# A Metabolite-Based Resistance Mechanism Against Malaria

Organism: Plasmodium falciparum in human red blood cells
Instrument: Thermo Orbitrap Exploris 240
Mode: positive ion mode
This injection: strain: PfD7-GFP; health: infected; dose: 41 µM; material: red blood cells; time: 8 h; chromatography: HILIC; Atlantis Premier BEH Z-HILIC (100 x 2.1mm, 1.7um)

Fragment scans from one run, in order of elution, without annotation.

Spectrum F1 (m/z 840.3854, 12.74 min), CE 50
#	mz	int
1	110.0711	100
2	129.1016	29
3	636.8043	20
4	275.8950	18
5	563.4606	17
6	518.5708	17

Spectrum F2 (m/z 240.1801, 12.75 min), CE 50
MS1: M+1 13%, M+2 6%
#	mz	int
1	195.4673	100
2	63.0351	93
3	102.6583	84
4	62.2256	82

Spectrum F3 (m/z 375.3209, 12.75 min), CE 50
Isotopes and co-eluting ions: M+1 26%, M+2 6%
#	mz	int
1	172.6993	100
2	70.8282	100
3	269.5650	89

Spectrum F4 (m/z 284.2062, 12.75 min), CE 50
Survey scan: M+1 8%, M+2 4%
#	mz	int
1	69.6667	100
2	96.3021	97
3	147.5071	97
4	125.5758	94
5	218.5921	93
6	80.1096	92
7	53.6685	91

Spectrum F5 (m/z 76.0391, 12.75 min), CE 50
#	mz	int
1	72.0708	100

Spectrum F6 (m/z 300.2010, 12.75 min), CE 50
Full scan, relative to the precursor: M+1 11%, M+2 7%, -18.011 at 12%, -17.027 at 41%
#	mz	int
1	89.0596	100
2	109.5566	75
3	81.7621	75
4	63.4416	74

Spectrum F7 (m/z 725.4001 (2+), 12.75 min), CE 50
#	mz	int
1	1002.6295	100
2	1028.8123	93
3	432.3350	83

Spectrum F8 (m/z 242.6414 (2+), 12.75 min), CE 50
#	mz	int
1	84.0807	100
2	84.0444	59
3	177.4398	51
4	82.0049	48
5	69.1901	48
6	397.6768	47
7	301.4731	47
8	84.8950	47
9	244.7244	46
10	87.6720	44

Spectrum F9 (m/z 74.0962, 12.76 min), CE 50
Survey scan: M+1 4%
#	mz	int
1	74.0964	100
2	46.0651	11

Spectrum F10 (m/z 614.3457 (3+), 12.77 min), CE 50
#	mz	int
1	240.0472	100
2	319.6067	99
3	1582.9287	98
4	590.0290	92
5	524.3331	92

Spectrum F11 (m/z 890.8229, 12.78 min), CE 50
#	mz	int
1	654.3571	100
2	767.4514	79
3	719.0590	74
4	611.3273	71
5	466.5431	58
6	460.5784	57

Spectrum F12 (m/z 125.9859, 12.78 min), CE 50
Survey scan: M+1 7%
#	mz	int
1	108.0445	100
2	84.9596	79
3	80.4192	35
4	86.6855	34
5	101.7626	32
6	63.4464	32

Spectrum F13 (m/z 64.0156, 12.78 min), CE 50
#	mz	int
1	52.5504	100

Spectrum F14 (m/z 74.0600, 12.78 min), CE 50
#	mz	int
1	46.0650	100

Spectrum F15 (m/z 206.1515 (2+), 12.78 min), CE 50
#	mz	int
1	206.1524	100
2	84.0809	31
3	58.0653	27
4	56.8394	27
5	81.7615	26
6	54.2038	25
7	157.1518	24
8	299.5302	24
9	63.3184	24
10	119.9767	24

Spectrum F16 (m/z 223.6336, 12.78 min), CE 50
#	mz	int
1	70.0651	100
2	54.4496	37
3	95.4849	31
4	114.6554	30
5	56.8130	29
6	74.8457	29
7	69.6249	29

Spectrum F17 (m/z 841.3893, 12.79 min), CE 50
#	mz	int
1	839.6738	100
2	767.4457	90
3	635.3759	77

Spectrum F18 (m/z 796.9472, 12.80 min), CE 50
#	mz	int
1	1054.5879	100
2	1207.7223	95
3	1769.8330	94

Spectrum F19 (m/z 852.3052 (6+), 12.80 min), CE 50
#	mz	int
1	2144.5232	100
2	420.8199	88

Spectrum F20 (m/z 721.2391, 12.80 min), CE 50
#	mz	int
1	110.0718	100
2	344.9955	90
3	102.5729	88
4	141.3927	77
5	128.4501	71
6	296.4788	71
7	86.9853	68

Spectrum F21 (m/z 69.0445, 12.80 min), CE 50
#	mz	int
1	69.0446	100
2	52.6513	11
3	59.5143	11

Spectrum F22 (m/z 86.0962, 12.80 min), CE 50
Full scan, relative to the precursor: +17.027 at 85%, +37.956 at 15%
#	mz	int
1	86.0964	100
2	50.9496	20

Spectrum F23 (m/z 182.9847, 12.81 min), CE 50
#	mz	int
1	135.7041	100
2	66.6134	87

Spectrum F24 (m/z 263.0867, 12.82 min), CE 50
#	mz	int
1	71.1176	100
2	82.6209	97
3	57.3356	96
4	84.0442	92
5	52.4249	87

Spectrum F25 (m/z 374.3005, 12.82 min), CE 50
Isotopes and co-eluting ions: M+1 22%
#	mz	int
1	100.0780	100
2	210.2203	92

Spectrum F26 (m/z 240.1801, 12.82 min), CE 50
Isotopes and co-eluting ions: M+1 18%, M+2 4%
#	mz	int
1	117.1993	100
2	177.7469	100
3	56.5239	95
4	64.6265	85
5	143.9127	84
6	69.5900	82
7	148.8904	81

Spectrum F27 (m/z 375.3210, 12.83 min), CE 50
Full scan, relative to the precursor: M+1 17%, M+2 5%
#	mz	int
1	120.5209	100
2	133.1201	96
3	136.3971	96
4	276.7431	93

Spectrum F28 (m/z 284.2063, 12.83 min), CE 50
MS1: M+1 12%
#	mz	int
1	229.4497	100
2	198.2990	92
3	280.3761	92
4	116.3314	89
5	205.5733	87
6	77.5418	84

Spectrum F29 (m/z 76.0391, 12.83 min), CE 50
#	mz	int
1	42.4830	100

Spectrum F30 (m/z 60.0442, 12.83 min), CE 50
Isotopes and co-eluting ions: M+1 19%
#	mz	int
1	60.0443	100
2	43.0178	36
3	42.0338	2

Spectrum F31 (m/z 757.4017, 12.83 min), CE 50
#	mz	int
1	753.7983	100
2	500.9450	95

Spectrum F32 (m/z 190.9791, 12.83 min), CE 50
#	mz	int
1	122.2294	100
2	73.4530	95
3	69.8204	93
4	135.0815	92

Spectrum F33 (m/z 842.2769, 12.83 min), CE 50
#	mz	int
1	110.0713	100
2	120.0810	23
3	488.5599	17
4	685.5939	16

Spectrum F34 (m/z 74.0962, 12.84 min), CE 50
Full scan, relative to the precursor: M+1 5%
#	mz	int
1	74.0963	100
2	46.0650	11

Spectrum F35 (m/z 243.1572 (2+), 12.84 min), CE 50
#	mz	int
1	84.0807	100
2	143.4407	77
3	172.6497	70
4	340.4224	69
5	109.2918	67
6	312.7689	59

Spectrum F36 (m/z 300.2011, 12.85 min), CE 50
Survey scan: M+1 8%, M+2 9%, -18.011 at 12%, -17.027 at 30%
#	mz	int
1	228.4279	100
2	95.7195	77
3	92.1524	76
4	107.5463	75
5	57.4413	74

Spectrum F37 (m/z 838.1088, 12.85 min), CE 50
#	mz	int
1	195.4998	100
2	95.2751	92
3	100.2287	77

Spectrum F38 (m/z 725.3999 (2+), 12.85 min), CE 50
#	mz	int
1	175.9765	100
2	188.8456	98

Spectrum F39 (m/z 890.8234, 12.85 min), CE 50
#	mz	int
1	767.4451	100
2	654.3549	73
3	581.7069	64
4	522.5438	63
5	499.6397	59
6	728.9122	57

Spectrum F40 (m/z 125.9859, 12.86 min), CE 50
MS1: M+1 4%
#	mz	int
1	108.0445	100
2	84.9598	42
3	50.9124	35

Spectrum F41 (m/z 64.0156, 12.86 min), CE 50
#	mz	int
1	61.9696	100
2	50.1592	96

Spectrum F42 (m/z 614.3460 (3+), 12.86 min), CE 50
#	mz	int
1	481.0010	100
2	238.3159	88
3	278.5935	87
4	262.2444	87

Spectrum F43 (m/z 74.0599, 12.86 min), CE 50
#	mz	int
1	46.0650	100
2	74.0599	6

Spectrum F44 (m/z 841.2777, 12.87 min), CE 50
#	mz	int
1	654.3665	100
2	656.3676	96
3	622.9686	71
4	474.1354	70

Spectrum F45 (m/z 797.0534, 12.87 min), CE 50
#	mz	int
1	795.4166	100
2	654.3414	70
3	636.8438	69

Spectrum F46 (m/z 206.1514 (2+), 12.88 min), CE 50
#	mz	int
1	206.1519	100
2	84.0810	47
3	228.4258	45
4	98.5798	34
5	95.3261	33
6	123.4106	32
7	52.9717	32

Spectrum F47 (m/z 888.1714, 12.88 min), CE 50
#	mz	int
1	190.2316	100
2	234.7550	96
3	622.4850	93
4	414.8730	92

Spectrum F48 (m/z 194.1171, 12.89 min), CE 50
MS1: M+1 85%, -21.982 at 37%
#	mz	int
1	135.0441	100
2	194.1169	62
3	58.0651	33
4	107.0494	23
5	90.0400	9

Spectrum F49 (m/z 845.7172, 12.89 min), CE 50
#	mz	int
1	122.9269	100
2	119.2624	87
3	250.1261	87
4	197.3789	84
5	145.9629	78

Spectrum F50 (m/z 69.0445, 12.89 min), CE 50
#	mz	int
1	69.0447	100
2	65.1961	9

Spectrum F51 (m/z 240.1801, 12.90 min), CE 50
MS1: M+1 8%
#	mz	int
1	187.8494	100
2	72.7441	99
3	67.5010	94
4	72.0210	90
5	70.0726	88

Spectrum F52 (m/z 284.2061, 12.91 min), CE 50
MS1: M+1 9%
#	mz	int
1	89.0591	100
2	268.0883	78
3	264.0779	68
4	98.1176	67

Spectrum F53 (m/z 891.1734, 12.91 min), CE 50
#	mz	int
1	654.3644	100
2	767.4352	71
3	866.4933	65
4	768.4411	65
5	747.6844	64
6	712.3854	62

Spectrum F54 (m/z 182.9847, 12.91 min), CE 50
#	mz	int
1	83.5865	100
2	136.8939	92

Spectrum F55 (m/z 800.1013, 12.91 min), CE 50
#	mz	int
1	110.0710	100
2	84.0804	67
3	86.0969	56
4	267.8692	51
5	439.8284	45
6	123.8824	41

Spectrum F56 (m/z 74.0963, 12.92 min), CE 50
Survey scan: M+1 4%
#	mz	int
1	74.0963	100
2	46.0650	11

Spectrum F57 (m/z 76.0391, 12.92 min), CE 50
#	mz	int
1	65.1019	100
2	44.5118	94
3	72.8965	94
4	69.1323	88
5	45.2473	80

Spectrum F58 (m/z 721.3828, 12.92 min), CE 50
#	mz	int
1	84.0806	100
2	110.0711	91
3	256.8867	67
4	176.8989	53
5	99.0269	52

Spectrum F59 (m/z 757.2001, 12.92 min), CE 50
#	mz	int
1	678.7026	100
2	557.8876	97
3	500.3214	87
4	451.0117	71
5	511.4460	71
6	572.4593	64
7	716.8099	64
8	441.3990	64
9	507.2050	64
10	408.2791	59

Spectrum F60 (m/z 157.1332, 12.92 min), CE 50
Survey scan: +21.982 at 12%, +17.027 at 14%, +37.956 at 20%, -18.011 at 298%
#	mz	int
1	113.1073	100
2	157.1355	62
3	92.3375	56
4	80.1588	55
5	69.1420	55
6	66.7366	52
7	128.5392	51

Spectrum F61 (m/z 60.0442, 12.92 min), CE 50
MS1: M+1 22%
#	mz	int
1	60.0443	100
2	43.0178	39
3	42.0338	2

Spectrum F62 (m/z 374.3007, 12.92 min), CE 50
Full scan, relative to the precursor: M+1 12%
#	mz	int
1	129.9416	100
2	118.9157	98
3	60.0876	94
4	55.9949	86

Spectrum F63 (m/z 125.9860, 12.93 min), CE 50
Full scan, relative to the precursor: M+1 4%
#	mz	int
1	108.0445	100
2	94.1290	36
3	56.4790	35
4	98.3925	32
5	42.5352	28

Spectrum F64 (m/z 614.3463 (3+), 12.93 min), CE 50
#	mz	int
1	631.4956	100
2	255.6116	96
3	440.1522	95
4	693.0264	89

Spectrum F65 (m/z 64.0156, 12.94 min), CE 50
#	mz	int
1	45.5646	100

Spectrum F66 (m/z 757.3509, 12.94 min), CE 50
#	mz	int
1	110.0713	100
2	84.0807	72
3	86.0963	61
4	120.0807	44
5	129.1026	39

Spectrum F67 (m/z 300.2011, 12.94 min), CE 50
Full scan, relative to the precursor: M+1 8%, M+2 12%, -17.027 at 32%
#	mz	int
1	94.0889	100
2	228.4256	95
3	170.6053	87
4	214.0374	85
5	89.8255	82
6	89.1832	81

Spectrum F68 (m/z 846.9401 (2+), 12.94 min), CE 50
#	mz	int
1	1049.7782	100
2	1554.8870	96
3	907.1532	94

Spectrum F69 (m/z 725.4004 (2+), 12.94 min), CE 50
#	mz	int
1	153.6345	100
2	155.1085	94
3	420.5501	93

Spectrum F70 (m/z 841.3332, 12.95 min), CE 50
#	mz	int
1	409.2211	100

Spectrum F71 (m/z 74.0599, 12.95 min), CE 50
#	mz	int
1	46.0650	100
2	74.0600	5

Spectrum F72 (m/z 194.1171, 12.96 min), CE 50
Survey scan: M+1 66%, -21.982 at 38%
#	mz	int
1	135.0439	100
2	194.1176	62
3	58.0652	30
4	107.0493	18
5	156.0920	6

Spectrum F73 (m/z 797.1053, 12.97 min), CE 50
#	mz	int
1	488.0257	100
2	425.4389	91

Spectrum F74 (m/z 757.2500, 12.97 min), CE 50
#	mz	int
1	417.7317	100
2	617.7828	97
3	630.9083	96
4	582.4943	94
5	486.8477	91
6	718.0081	86
7	469.1666	80
8	494.9721	79
9	412.2598	79
10	498.4949	74

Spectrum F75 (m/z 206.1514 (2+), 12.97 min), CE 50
#	mz	int
1	206.1518	100
2	70.0656	45
3	84.0808	41
4	68.6866	25
5	85.8952	24
6	58.0651	24
7	152.1056	24
8	53.1289	23
9	57.4783	23
10	80.7157	23

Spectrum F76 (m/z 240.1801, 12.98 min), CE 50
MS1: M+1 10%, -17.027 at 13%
#	mz	int
1	228.4337	100
2	72.3598	82
3	79.5152	81

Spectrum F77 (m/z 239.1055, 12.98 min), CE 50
#	mz	int
1	239.1061	100
2	89.0601	90

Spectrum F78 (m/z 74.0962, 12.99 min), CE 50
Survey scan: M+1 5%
#	mz	int
1	74.0963	100
2	46.0650	10

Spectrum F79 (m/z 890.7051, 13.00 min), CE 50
#	mz	int
1	654.3636	100
2	725.0186	72
3	562.6579	68
4	402.1901	66

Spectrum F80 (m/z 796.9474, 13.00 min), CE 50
#	mz	int
1	796.9479	100
2	794.9014	53

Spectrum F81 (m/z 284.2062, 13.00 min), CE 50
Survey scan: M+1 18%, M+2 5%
#	mz	int
1	66.3265	100
2	232.2889	91

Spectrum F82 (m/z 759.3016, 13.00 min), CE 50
#	mz	int
1	110.0713	100
2	84.0800	89
3	570.1160	85
4	432.7862	75
5	602.8998	67
6	108.9964	65
7	146.9452	60

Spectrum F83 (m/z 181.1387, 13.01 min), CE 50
#	mz	int
1	74.0784	100
2	61.0589	33
3	121.0872	19
4	181.1387	15
5	135.1139	7
6	164.1126	6

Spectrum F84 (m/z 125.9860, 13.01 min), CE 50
#	mz	int
1	108.0445	100
2	84.9595	39
3	72.9085	29

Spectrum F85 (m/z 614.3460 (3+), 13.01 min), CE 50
#	mz	int
1	1261.2864	100
2	1158.6415	98
3	794.6605	86
4	225.8315	76

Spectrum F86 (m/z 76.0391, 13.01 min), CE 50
#	mz	int
1	57.9756	100
2	62.9296	88

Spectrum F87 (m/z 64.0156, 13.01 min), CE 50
#	mz	int
1	41.3333	100
2	42.2184	82

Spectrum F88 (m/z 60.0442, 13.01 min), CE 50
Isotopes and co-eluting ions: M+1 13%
#	mz	int
1	60.0443	100
2	43.0177	35
3	42.0337	2

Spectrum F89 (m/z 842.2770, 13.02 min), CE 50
#	mz	int
1	110.0712	100
2	120.0814	28
3	102.7274	27
4	462.3395	24
5	137.6270	22

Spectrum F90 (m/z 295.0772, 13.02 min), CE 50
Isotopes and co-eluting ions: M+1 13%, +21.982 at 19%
#	mz	int
1	82.4550	100
2	61.2130	98
3	139.0208	97
4	250.2436	91
5	74.7672	88

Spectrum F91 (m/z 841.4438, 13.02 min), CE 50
#	mz	int
1	5996.5249	100
2	4759.9541	78
3	1153.6860	72

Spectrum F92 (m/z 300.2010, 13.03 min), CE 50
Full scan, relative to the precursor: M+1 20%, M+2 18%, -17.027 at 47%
#	mz	int
1	139.3410	100
2	136.0624	91
3	51.7351	89
4	56.0371	83
5	91.1603	81

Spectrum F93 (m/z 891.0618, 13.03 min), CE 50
#	mz	int
1	767.4491	100
2	633.7344	81
3	728.0924	75
4	727.4298	72

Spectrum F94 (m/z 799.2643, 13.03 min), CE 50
#	mz	int
1	110.0714	100
2	84.0809	67
3	86.0962	63
4	93.0451	32
5	557.1818	27
6	305.9991	26

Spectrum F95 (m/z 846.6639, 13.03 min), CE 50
#	mz	int
1	110.0713	100
2	179.9609	24
3	142.1747	22

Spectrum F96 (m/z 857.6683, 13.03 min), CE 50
#	mz	int
1	706.1352	100

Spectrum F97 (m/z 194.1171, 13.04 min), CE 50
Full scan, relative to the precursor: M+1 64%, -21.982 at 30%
#	mz	int
1	135.0441	100
2	194.1173	53
3	58.0652	27
4	107.0490	23

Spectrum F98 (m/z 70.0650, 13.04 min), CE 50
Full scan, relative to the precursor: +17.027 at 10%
#	mz	int
1	70.0650	100
2	54.3641	3

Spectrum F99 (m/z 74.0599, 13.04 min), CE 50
#	mz	int
1	46.0650	100
2	74.0603	7

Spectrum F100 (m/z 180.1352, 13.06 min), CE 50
#	mz	int
1	73.0751	100
2	61.0590	57
3	74.0786	54
4	180.1355	30
5	120.0841	27
6	134.1115	20
7	59.0660	14
8	51.9237	13
9	44.0330	13
10	121.0871	13

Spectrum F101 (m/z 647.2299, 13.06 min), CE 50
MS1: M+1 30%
#	mz	int
1	184.0732	100
2	344.0664	95
3	264.0992	72
4	81.0334	59
5	475.1577	26
6	359.6571	26
7	233.1325	21

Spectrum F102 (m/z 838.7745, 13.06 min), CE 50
#	mz	int
1	105.2836	100
2	101.2061	98
3	370.2198	98
4	205.8993	84
5	89.2862	77

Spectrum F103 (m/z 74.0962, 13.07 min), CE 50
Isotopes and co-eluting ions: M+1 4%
#	mz	int
1	74.0963	100
2	46.0650	11

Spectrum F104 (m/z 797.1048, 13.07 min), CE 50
#	mz	int
1	688.5660	100
2	707.3262	79

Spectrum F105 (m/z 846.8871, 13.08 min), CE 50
#	mz	int
1	110.0712	100
2	129.1031	34
3	120.0810	24
4	520.8187	20

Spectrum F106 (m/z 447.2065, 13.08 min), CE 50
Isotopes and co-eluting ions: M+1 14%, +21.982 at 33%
#	mz	int
1	175.1187	100
2	172.9165	75
3	205.0671	64
4	103.0564	63
5	391.0392	62
6	154.1944	62
7	180.8007	59
8	83.9804	58

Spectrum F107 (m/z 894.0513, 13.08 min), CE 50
#	mz	int
1	110.0712	100
2	129.1014	43
3	261.0294	32
4	145.9693	31
5	850.4280	30
6	445.1145	29

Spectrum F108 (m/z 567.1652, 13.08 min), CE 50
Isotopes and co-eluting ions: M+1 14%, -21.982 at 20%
#	mz	int
1	234.0339	100
2	440.3448	90
3	524.4771	82
4	492.4057	78
5	94.8553	76
6	105.0252	72
7	126.9415	70

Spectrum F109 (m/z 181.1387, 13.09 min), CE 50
#	mz	int
1	74.0784	100
2	61.0589	37
3	181.1389	30
4	121.0873	22
5	135.1141	10
6	164.1122	6

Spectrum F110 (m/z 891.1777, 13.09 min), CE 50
#	mz	int
1	767.4342	100

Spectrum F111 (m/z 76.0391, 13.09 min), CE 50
#	mz	int
1	76.0395	100
2	58.0652	89

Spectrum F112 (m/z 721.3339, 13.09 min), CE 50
#	mz	int
1	110.0714	100
2	84.0808	53
3	77.5552	43
4	547.1608	40
5	331.4476	39

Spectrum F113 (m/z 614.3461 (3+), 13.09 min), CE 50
#	mz	int
1	1268.5082	100
2	213.8491	83
3	338.4211	72
4	192.0527	70

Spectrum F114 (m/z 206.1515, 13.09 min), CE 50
#	mz	int
1	206.1511	100
2	63.1370	56
3	109.4409	49
4	58.0650	45
5	58.6739	45
6	55.6886	44
7	60.8195	43
8	46.8039	42
9	62.6294	41
10	180.4449	39

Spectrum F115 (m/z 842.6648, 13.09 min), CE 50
#	mz	int
1	110.0713	100
2	129.1030	45
3	120.0813	38
4	195.7811	27

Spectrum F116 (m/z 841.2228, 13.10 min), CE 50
#	mz	int
1	796.1690	100
2	467.1852	93
3	469.9114	86

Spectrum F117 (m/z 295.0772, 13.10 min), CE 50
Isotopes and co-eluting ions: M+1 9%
#	mz	int
1	181.0692	100
2	221.3644	96
3	116.1553	89
4	124.4291	82
5	61.5107	77

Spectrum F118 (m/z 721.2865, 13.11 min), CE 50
#	mz	int
1	110.0715	100
2	252.0357	40
3	175.1194	40
4	86.0964	39
